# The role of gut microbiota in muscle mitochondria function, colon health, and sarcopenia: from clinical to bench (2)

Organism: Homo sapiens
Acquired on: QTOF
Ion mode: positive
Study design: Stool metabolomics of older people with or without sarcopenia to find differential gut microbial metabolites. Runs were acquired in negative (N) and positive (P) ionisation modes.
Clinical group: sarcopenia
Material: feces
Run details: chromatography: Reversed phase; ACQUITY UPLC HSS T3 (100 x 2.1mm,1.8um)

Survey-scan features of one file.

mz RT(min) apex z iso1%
265.112 1.13 5.4e2 - -
347.094 1.13 5.1e2 - -
95.050 1.13 4.9e2 - -
261.096 1.13 4.8e2 - -
235.119 1.13 4.6e2 - -
363.068 1.13 4.6e2 - -
377.082 1.13 4.1e2 - -
200.103 1.13 3.7e2 - -
361.110 1.13 3.6e2 - -
231.082 1.13 3.4e2 - -
217.118 1.13 3.3e2 - -
233.149 1.14 1.0e3 - -
330.155 1.14 9.4e2 - -
120.012 1.14 6.3e2 - -
331.099 1.14 6.2e2 - -
410.201 1.14 5.3e2 - -
296.099 1.14 5.2e2 - -
347.073 1.14 5.1e2 - -
117.056 1.14 4.9e2 - -
243.086 1.14 4.9e2 - -
289.091 1.14 4.8e2 - -
248.063 1.14 3.7e2 - -
271.081 1.14 3.5e2 - -
201.124 1.14 3.3e2 - -
101.060 1.15 3.2e2 - -
317.063 1.16 1.2e3 - -
84.045 1.16 5.1e2 - -
111.044 1.16 4.1e2 - -
70.958 1.16 3.3e2 - -
180.981 1.16 2.9e2 - -
148.061 1.17 7.2e2 - -
70.981 1.17 3.4e2 - -
278.124 1.17 3.0e2 - -
97.065 1.17 1.3e3 - -
229.118 1.17 9.7e2 - -
77.039 1.17 7.9e2 - -
162.112 1.17 6.2e2 - -
203.175 1.17 6.0e2 - -
312.144 1.17 5.7e2 - -
352.027 1.17 5.6e2 - -
347.194 1.17 5.2e2 - -
277.042 1.17 5.1e2 - -
245.160 1.17 4.0e2 - -
240.054 1.17 3.6e2 - -
215.139 1.18 1.3e3 - -
374.065 1.18 1.1e3 - -
181.017 1.18 1.1e3 - -
74.061 1.18 1.0e3 - -
161.081 1.18 6.7e2 - -
261.144 1.18 6.6e2 - -
217.064 1.18 6.5e2 - -
199.028 1.18 6.4e2 - -
359.101 1.18 6.3e2 - -
479.115 1.18 5.5e2 - -
463.141 1.18 5.1e2 - -
308.083 1.18 5.1e2 - -
140.069 1.18 4.8e2 - -
81.070 1.18 4.5e2 - -
76.076 1.18 4.4e2 - -
213.992 1.18 3.5e2 - -
198.160 1.19 9.1e2 - -
330.121 1.19 9.1e2 - -
181.132 1.19 4.7e2 - -
194.081 1.20 1.3e3 - -
286.069 1.20 1.3e3 - -
305.056 1.20 7.3e2 - -
394.206 1.20 6.2e2 - -
323.047 1.20 3.9e2 - -
188.092 1.20 3.2e2 - -
246.042 1.20 3.1e2 - -
301.143 1.21 5.3e2 - -
233.044 1.21 3.8e2 - -
253.118 1.21 2.8e2 - -
226.155 1.22 9.8e2 - -
301.068 1.22 6.4e2 - -
209.129 1.22 1.1e3 - -
292.101 1.22 6.2e2 - -
321.079 1.22 5.6e2 - -
245.102 1.22 4.2e2 - -
276.146 1.22 3.7e2 - -
233.113 1.23 6.0e2 - -
314.005 1.23 3.4e2 - -
235.992 1.24 1.1e3 - -
239.021 1.24 1.0e3 - -
283.057 1.24 7.3e2 - -
288.143 1.24 5.7e2 - -
221.027 1.24 5.4e2 - -
202.032 1.24 4.5e2 - -
219.048 1.24 3.5e2 - -
178.090 1.25 9.5e2 - -
113.994 1.25 5.8e2 - -
231.966 1.25 5.7e2 - -
279.031 1.25 5.0e2 - -
174.124 1.25 4.5e2 - -
240.087 1.25 3.7e2 - -
221.093 1.25 3.4e2 - -
190.144 1.25 3.3e2 - -
163.122 1.25 2.6e2 - -
149.046 1.26 4.8e2 - -
196.097 1.26 4.3e2 - -
326.157 1.26 3.6e2 - -
136.076 1.26 3.3e2 - -
217.155 1.27 3.4e2 - -
155.081 1.27 3.1e2 - -
214.118 1.27 7.7e2 - -
251.074 1.27 5.8e2 - -
56.966 1.27 4.5e2 - -
247.049 1.27 4.1e2 - -
226.071 1.27 3.0e2 - -
246.037 1.27 2.9e2 - -
179.964 1.28 8.1e2 - -
231.084 1.28 6.9e2 - -
256.166 1.28 6.8e2 - -
192.017 1.28 6.1e2 - -
200.091 1.28 5.8e2 - -
143.081 1.28 4.0e2 - -
246.018 1.28 4.0e2 - -
257.977 1.28 3.7e2 - -
155.003 1.28 2.9e2 - -
279.101 1.28 2.7e2 - -
267.057 1.29 8.4e2 - -
173.067 1.29 6.9e2 - -
103.054 1.29 5.2e2 - -
302.207 1.29 4.7e2 - -
204.008 1.29 4.7e2 - -
91.055 1.29 4.5e2 - -
178.986 1.29 4.4e2 - -
218.139 1.29 3.9e2 - -
286.129 1.29 3.8e2 - -
296.134 1.29 2.8e2 - -
177.993 1.30 4.0e2 - -
198.075 1.30 3.4e2 - -
137.046 1.31 1.2e3 - -
173.078 1.31 5.3e2 - -
290.207 1.31 4.8e2 - -
258.992 1.31 3.6e2 - -
124.039 1.31 3.5e2 - -
225.123 1.31 3.3e2 - -
156.113 1.32 8.0e2 - -
284.098 1.32 7.0e2 - -
208.099 1.32 6.3e2 - -
125.071 1.32 6.0e2 - -
286.069 1.32 5.0e2 - -
167.080 1.32 4.2e2 - -
271.057 1.32 4.0e2 - -
217.118 1.32 3.9e2 - -
212.091 1.32 1.2e3 - -
255.084 1.32 1.1e3 - -
215.092 1.32 5.1e2 - -
215.990 1.32 3.2e2 - -
111.984 1.32 2.8e2 - -
140.035 1.33 1.3e3 - -
463.141 1.33 6.7e2 - -
197.081 1.33 4.6e2 - -
115.087 1.34 4.9e2 - -
182.080 1.35 1.2e3 - -
262.165 1.35 8.3e2 - -
98.060 1.35 7.1e2 - -
319.099 1.35 5.9e2 - -
143.020 1.35 4.0e2 - -
303.105 1.35 3.8e2 - -
184.028 1.36 7.3e2 - -
174.124 1.36 4.8e2 - -
142.087 1.36 4.4e2 - -
196.104 1.37 7.4e2 - -
227.149 1.37 4.6e2 - -
234.099 1.38 3.6e2 - -
240.123 1.38 3.5e2 - -
126.067 1.40 4.0e2 - -
187.180 1.40 2.8e2 - -
252.977 1.40 2.7e2 - -
168.064 1.42 9.4e2 - -
182.092 1.42 7.4e2 - -
181.025 1.42 4.8e2 - -
150.055 1.42 4.6e2 - -
190.144 1.42 3.2e2 - -
282.120 1.42 3.0e2 - -
168.111 1.42 7.2e2 - -
146.081 1.42 5.5e2 - -
210.075 1.43 1.0e3 - -
224.128 1.43 7.6e2 - -
267.097 1.43 5.6e2 - -
189.124 1.43 3.6e2 - -
142.954 1.43 3.0e2 - -
315.104 1.44 5.5e2 - -
288.107 1.44 3.5e2 - -
243.086 1.45 9.9e2 - -
128.070 1.45 4.8e2 - -
170.081 1.45 4.1e2 - -
300.144 1.45 3.8e2 - -
91.055 1.45 3.4e2 - -
98.962 1.46 5.1e2 - -
226.069 1.46 3.6e2 - -
103.055 1.47 6.4e2 - -
150.077 1.47 5.0e2 - -
181.018 1.47 4.8e2 - -
97.065 1.47 3.6e2 - -
204.087 1.47 3.1e2 - -
259.049 1.47 8.9e2 - -
198.062 1.47 6.1e2 - -
